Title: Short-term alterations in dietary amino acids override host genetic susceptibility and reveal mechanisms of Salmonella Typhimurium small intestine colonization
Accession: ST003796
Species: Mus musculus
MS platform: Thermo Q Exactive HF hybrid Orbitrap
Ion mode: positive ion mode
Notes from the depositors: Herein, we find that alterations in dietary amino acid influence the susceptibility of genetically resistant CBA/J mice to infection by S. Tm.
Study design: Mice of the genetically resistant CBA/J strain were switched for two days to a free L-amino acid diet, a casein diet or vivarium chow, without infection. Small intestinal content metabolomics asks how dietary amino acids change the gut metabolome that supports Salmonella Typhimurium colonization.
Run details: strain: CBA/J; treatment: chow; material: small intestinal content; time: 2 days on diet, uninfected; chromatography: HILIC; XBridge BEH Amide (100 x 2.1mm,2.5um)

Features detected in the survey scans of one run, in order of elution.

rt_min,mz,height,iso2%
6.03,217.1183,3.8e5,-
6.04,294.1544,4.2e5,-
6.04,113.1072,3.2e6,-
6.04,138.1026,3.0e6,-
6.04,359.2285,1.3e6,-
6.04,401.2392,1.1e6,-
6.04,330.2020,5.1e5,-
6.04,511.2508,4.7e5,-
6.04,292.1653,4.3e5,-
6.05,189.1234,2.4e6,-
6.05,357.2129,9.2e5,-
6.05,702.3064,8.7e5,-
6.05,345.2129,6.9e5,-
6.05,516.2988,4.0e5,-
6.05,680.3244,3.8e5,-
6.05,795.4300,3.8e5,-
6.05,316.1865,7.9e5,-
6.05,285.1555,4.1e5,-
6.05,959.5202,4.1e5,25
6.05,825.9213,3.9e5,-
6.06,154.0498,8.8e5,-
6.06,561.3239,3.8e5,-
6.06,148.0604,1.5e6,-
6.06,202.0709,1.1e6,-
6.06,456.2813,5.9e5,-
6.06,230.1518,4.0e5,-
6.07,271.1399,1.5e6,-
6.07,160.0968,2.9e6,-
6.07,592.3086,2.3e6,7
6.07,836.9123,4.1e5,-
6.08,158.0924,1.0e6,-
6.08,105.0368,5.7e5,-
6.08,847.9031,4.1e5,-
6.08,423.2210,1.4e6,-
6.08,533.2328,5.5e5,-
6.08,583.3059,4.5e5,-
6.08,700.3332,3.7e5,-
6.09,614.2904,2.3e6,6
6.09,495.2962,1.3e6,-
6.09,211.1052,7.0e5,-
6.09,397.2054,5.4e5,-
6.09,478.2634,3.9e5,-
6.09,722.3151,3.8e5,-
6.09,174.1125,3.3e6,-
6.09,165.1313,1.1e6,-
6.09,347.0946,1.1e6,-
6.09,105.0368,8.1e5,-
6.09,277.0892,6.1e5,-
6.09,962.9356,4.2e5,-
6.10,251.1365,2.3e6,-
6.10,160.0969,1.8e6,-
6.10,182.0788,9.8e5,-
6.10,636.2723,9.2e5,-
6.10,219.1216,3.7e5,-
6.10,74.0964,3.1e6,-
6.10,217.0683,3.0e6,-
6.10,116.0705,3.0e6,-
6.10,162.0501,7.0e5,-
6.11,196.0944,1.5e6,-
6.11,105.0369,9.3e5,-
6.11,122.0633,1.1e6,-
6.11,90.9769,8.4e5,-
6.12,245.1495,1.4e6,-
6.12,170.1627,9.1e5,-
6.12,158.9640,7.1e5,-
6.12,165.1313,2.2e6,-
6.12,162.1124,1.2e6,-
6.12,196.1808,7.4e5,-
6.14,74.0964,3.1e6,-
6.14,187.1077,6.6e5,-
6.16,160.0345,1.5e6,-
6.18,225.1233,7.3e5,-
6.18,160.0345,1.6e6,-
6.19,849.4244,3.9e5,-
6.19,296.0091,5.1e5,-
6.19,74.0963,2.5e6,-
6.19,363.9293,8.8e5,-
6.19,165.1313,6.6e5,-
6.19,668.8691,6.6e5,-
6.20,838.8375,2.4e6,-
6.20,974.8122,1.3e6,-
6.20,263.1364,7.6e5,-
6.20,804.8438,7.3e5,-
6.20,154.0950,6.9e5,-
6.20,1042.7995,6.7e5,-
6.21,906.8249,1.7e6,5
6.21,736.8564,8.9e5,-
6.21,771.8534,5.4e5,-
6.21,236.1491,5.0e5,-
6.22,1008.8058,3.9e5,-
6.22,91.9803,3.7e5,-
6.23,213.1233,1.0e6,-
6.23,872.8311,6.2e5,-
6.23,655.3334,9.2e5,-
6.23,215.1391,7.0e5,-
6.23,940.8186,5.1e5,-
6.23,169.0947,6.2e5,-
6.24,132.1131,8.0e5,-
6.24,225.1458,2.0e6,-
6.24,154.0951,1.8e6,-
6.24,243.1339,6.8e5,-
6.25,74.0964,2.8e6,-
6.25,189.1234,4.0e5,-
6.25,656.3368,3.9e5,-
6.25,162.1124,1.7e6,-
6.26,132.1132,9.0e5,-
6.26,147.1128,7.0e5,-
6.26,126.0219,4.4e5,-
6.27,130.0863,5.7e5,-
6.27,309.1668,4.8e5,-
6.28,74.0964,3.0e6,-
6.29,217.0697,7.1e5,-
6.29,890.4200,4.2e5,-
6.30,74.0964,3.0e6,-
6.30,699.3401,5.3e5,-
6.30,184.0945,1.1e6,-
6.30,868.4382,9.8e5,-
6.30,879.4291,6.6e5,-
6.30,857.4474,1.4e6,-
6.32,160.0969,1.1e6,-
6.33,205.0684,1.5e6,-
6.33,757.3702,8.6e5,7
6.33,200.1395,8.5e5,-
6.36,319.1000,5.3e5,-
6.36,497.2331,4.1e5,-
6.38,497.1337,8.0e5,5
6.40,280.1292,5.1e5,-
6.40,260.1605,4.0e5,-
6.40,259.0925,5.3e5,-
6.41,153.1585,1.4e6,-
6.41,747.4033,4.7e5,9
6.42,290.1710,5.4e5,-
6.42,387.1471,1.4e6,-
6.42,143.0816,7.2e5,-
6.43,221.0422,4.5e5,9
6.44,153.1585,3.3e6,-
6.44,317.1819,1.9e6,-
6.44,288.1077,5.5e5,-
6.44,233.1496,5.0e5,-
6.44,367.1434,4.3e5,-
6.44,282.1422,4.2e5,-
6.44,183.1242,3.7e5,-
6.44,74.0964,3.3e6,-
6.44,218.1136,4.3e5,-
6.44,203.0527,2.1e6,-
6.44,312.1527,4.3e5,-
6.45,244.1114,7.4e5,-
6.45,339.1639,2.9e6,-
6.46,353.1794,1.1e6,-
6.46,331.1975,8.0e5,-
6.46,92.0372,4.5e5,-
6.47,143.0816,1.5e6,-
6.47,244.1115,1.1e6,-
6.48,114.0662,6.9e5,-
6.48,312.1164,5.5e5,-
6.48,270.1811,4.7e5,-
6.48,295.1288,4.1e5,-
6.48,246.1449,2.0e6,-
6.48,482.2585,5.0e5,-
6.48,244.1115,1.1e6,-
6.49,147.1208,3.8e5,-
6.49,213.1234,2.8e6,-
6.49,209.1034,1.0e6,-
6.49,258.1197,3.9e5,-
6.49,270.1560,3.7e5,-
6.50,118.0861,8.9e5,-
6.50,241.0795,4.0e5,-
6.51,156.0325,2.1e6,-
6.51,199.1078,7.6e5,-
6.51,246.1085,5.2e5,-
6.51,366.1771,3.9e5,-
6.51,283.1400,3.7e5,-
6.52,460.2764,4.2e5,-
6.52,580.2612,3.9e5,-
6.54,219.0977,6.5e5,-
6.54,95.0606,5.8e5,-
6.54,452.2478,5.0e5,-
6.54,156.0325,2.9e6,5
6.54,178.0145,6.4e5,-
6.54,251.1138,4.0e5,-
6.55,430.2660,4.9e5,-
6.55,472.2766,2.4e6,-
6.55,244.0929,4.9e5,-
6.55,229.1184,4.5e5,-
6.56,239.1139,1.5e6,-
6.56,208.1809,9.1e5,-
6.57,225.1459,9.1e5,-
6.58,494.2585,3.3e6,-
6.58,241.1159,2.5e6,-
6.58,266.0747,7.4e5,-
6.58,226.0710,4.4e5,-
6.59,355.1610,4.6e5,-
6.59,212.0894,6.8e5,-
6.59,228.1456,4.1e5,-
6.60,312.1526,6.8e5,-
6.60,346.1971,5.7e5,-
6.60,805.4565,4.0e5,-
6.60,271.1400,3.8e5,30
6.60,365.1054,3.9e5,-
6.61,261.1445,1.1e6,-
6.61,253.1183,6.7e5,-
6.61,290.1710,5.2e5,-
6.61,300.1190,4.1e5,-
6.61,1003.0534,4.0e5,-
6.62,884.4378,5.6e5,-
6.62,324.1527,5.3e5,-
6.62,258.0973,4.1e5,-
6.62,302.1710,9.6e5,-
6.62,609.3218,7.2e5,-
6.62,587.3398,6.3e5,-
6.62,321.1155,4.8e5,-
6.62,200.1394,4.1e5,-
6.62,276.1442,3.7e5,-
6.62,310.1760,1.9e6,-
6.62,294.1546,1.6e6,-
6.62,155.0816,5.8e5,-
6.62,581.8219,3.7e5,-
6.63,383.1158,3.9e5,-
6.63,247.1289,5.4e5,-
6.63,276.1190,3.9e5,-
6.64,273.1193,5.6e5,-
6.64,173.0922,5.1e5,-
6.64,290.1346,4.5e5,-
6.64,407.1924,3.9e5,-
6.64,184.0718,2.7e6,-
6.65,328.1866,1.4e6,-
6.65,637.3166,5.7e5,-
6.65,509.2761,5.4e5,-
6.65,463.2186,4.9e5,-
6.65,333.1556,4.6e5,-
6.65,207.0799,4.3e5,-
6.66,353.1794,3.2e6,-
6.66,197.0898,5.4e5,-
6.66,482.2585,5.2e5,-
6.66,211.0714,9.7e5,-
6.66,242.1499,3.9e5,-
6.67,400.1615,4.4e5,-
6.67,206.0537,6.9e5,-
6.67,354.1826,4.6e5,-
6.68,331.1975,2.3e6,-
6.68,724.3509,7.7e5,8
6.68,460.2764,7.2e5,-
6.68,615.3347,6.7e5,-
6.68,190.1267,2.4e6,-
6.68,175.1078,1.9e6,-
6.68,141.0659,1.1e6,-
6.68,451.1420,3.9e5,-
6.68,367.1360,3.8e5,-
6.69,130.0499,3.0e6,-
6.69,211.1054,1.8e6,-
6.70,188.1030,1.0e6,-
6.70,260.1605,5.3e5,-
6.71,175.1079,2.3e6,-
6.71,589.3013,5.4e5,-
6.71,875.4959,4.7e5,16
6.71,853.5139,4.5e5,-
6.72,258.1561,9.0e5,-
6.72,375.1696,4.0e5,-
6.73,143.0816,1.6e6,-
6.73,478.2636,1.5e6,-
6.73,731.3543,9.5e5,-
6.73,154.0976,9.1e5,-
6.74,972.4796,6.0e5,-
6.74,160.0969,4.4e5,-
6.75,456.2815,1.1e6,-
6.75,721.3724,5.2e5,-
6.75,743.3544,4.9e5,-
6.75,127.0502,4.5e5,-
6.76,478.8000,1.4e6,-
6.76,290.1710,8.0e5,-
6.76,362.1920,6.7e5,-
6.76,312.1528,4.0e5,-
6.76,148.0427,1.3e6,4
6.77,266.1598,2.3e6,-
6.77,258.1312,4.1e5,-
6.78,215.1504,2.8e6,-
6.78,176.0919,2.4e6,-
6.78,134.0812,1.7e6,-
6.78,292.2019,1.7e6,-
6.78,343.1975,8.9e5,-
6.79,201.9839,2.2e6,-
6.79,294.1448,5.6e5,-
6.79,215.1504,2.7e6,-
6.79,298.1371,3.7e5,-
6.80,266.1598,3.1e6,-
6.80,276.1554,1.5e6,-
6.80,458.2608,6.7e5,-
6.80,178.1075,4.7e5,-
6.81,316.1866,3.8e5,-
6.81,237.1346,5.6e5,-
6.81,285.1445,4.5e5,-
6.82,219.0105,3.7e5,-
6.83,315.1661,5.5e5,-
6.83,320.1240,1.3e6,-
6.83,344.1815,4.5e5,-
6.84,319.1400,6.3e5,-
6.84,185.1398,4.9e5,-
6.84,305.1343,2.0e6,-
6.85,616.8189,1.5e6,-
6.85,385.2192,7.3e5,-
6.86,212.1031,1.5e6,-
6.86,374.1080,3.8e5,-
6.86,327.1161,9.1e5,-
6.86,200.1030,4.3e5,-
6.86,259.1037,1.0e6,-
6.87,260.1605,1.3e6,-
6.87,186.1238,8.8e5,-
6.87,393.1689,5.7e5,-
6.87,203.1139,5.8e5,-
6.89,318.1659,1.4e6,-
6.89,615.3247,5.2e5,-
6.89,916.4771,4.1e5,-
6.90,240.0359,4.4e5,-
6.90,342.1295,8.0e5,8
6.90,290.1709,5.8e5,-
6.90,290.1346,5.2e5,-
6.90,357.2130,7.4e5,-
6.91,280.0903,1.2e6,-
6.91,534.1906,6.7e5,-
6.91,295.1288,1.4e6,-
6.92,272.1339,1.3e6,-
6.92,255.1074,1.1e6,-
6.92,300.1653,6.0e5,-
6.93,229.1184,1.5e6,-
6.93,268.1267,7.2e5,-
6.93,348.1764,4.6e5,-
6.93,531.1896,6.9e5,-
6.93,124.0393,5.9e5,-
6.93,876.9510,7.8e5,-
6.94,256.0815,1.8e6,-
6.94,984.4872,8.4e5,-
6.94,388.1349,8.0e5,-
6.94,228.1344,7.9e5,-
6.94,216.0980,7.2e5,-
6.94,303.1662,7.1e5,-
6.95,230.1136,1.6e6,-
6.95,609.3717,5.4e5,-
6.95,279.1008,3.7e5,-
6.96,902.7330,2.3e6,-
6.96,902.9835,1.6e6,-
6.96,659.3873,1.2e6,8
6.97,164.0918,8.9e5,-
6.97,344.1451,4.2e5,-
6.97,219.1340,2.2e6,-
6.97,277.0854,1.0e6,6
6.97,902.4823,2.1e6,-
6.97,485.2506,1.6e6,-
6.97,902.2315,1.1e6,-
6.97,301.1505,9.9e5,-
6.98,408.1543,4.0e5,-
6.99,206.1652,3.2e6,-
7.00,90.0553,7.0e5,-
7.00,285.1597,3.9e5,-
7.00,145.0972,7.0e5,-
7.00,133.0738,9.4e5,-
7.00,292.2018,7.2e5,-
7.00,114.0661,4.8e5,-
7.01,367.2048,3.1e6,-
7.01,263.1462,2.8e6,-
7.01,205.1183,1.4e6,-
7.01,126.1026,7.6e5,-
7.01,699.9188,3.9e5,-
7.02,205.1184,1.6e6,-
7.02,260.1604,9.8e5,-
7.02,154.0587,5.2e5,-
7.04,771.3879,1.2e6,12
7.04,286.1509,6.3e5,-
7.04,368.2082,6.0e5,-
7.04,228.0978,1.1e6,-
7.06,145.0972,2.2e6,-
7.06,506.3337,1.0e6,-
7.06,202.1074,5.3e5,-
7.07,246.1085,1.4e6,-
7.07,317.1818,8.1e5,-
7.07,231.1340,6.5e5,-
7.07,303.0950,5.9e5,-
7.07,581.2928,5.7e5,-
7.07,276.1190,3.8e5,-
7.07,264.1012,4.6e5,-
7.08,146.0812,2.0e6,-
7.08,254.1137,8.5e5,-
7.08,232.1292,1.7e6,-
7.09,225.0982,1.4e6,-
7.09,356.1199,1.3e6,-
7.09,339.1637,3.9e5,-
7.09,704.3822,1.7e6,7
7.10,467.2500,3.0e6,3
7.10,442.2659,1.6e6,-
7.10,375.1873,6.0e5,-
7.10,400.2189,4.1e5,-
7.10,726.3641,1.1e6,8
7.10,276.1554,7.8e5,-
7.10,202.0822,7.6e5,-
7.11,464.2480,1.7e6,-
7.11,206.1024,6.3e5,-
7.11,267.1087,4.3e5,-
7.11,132.0656,7.8e5,-
7.11,312.1110,1.6e6,-
7.11,492.2386,4.8e5,-
7.12,387.2236,1.7e6,-
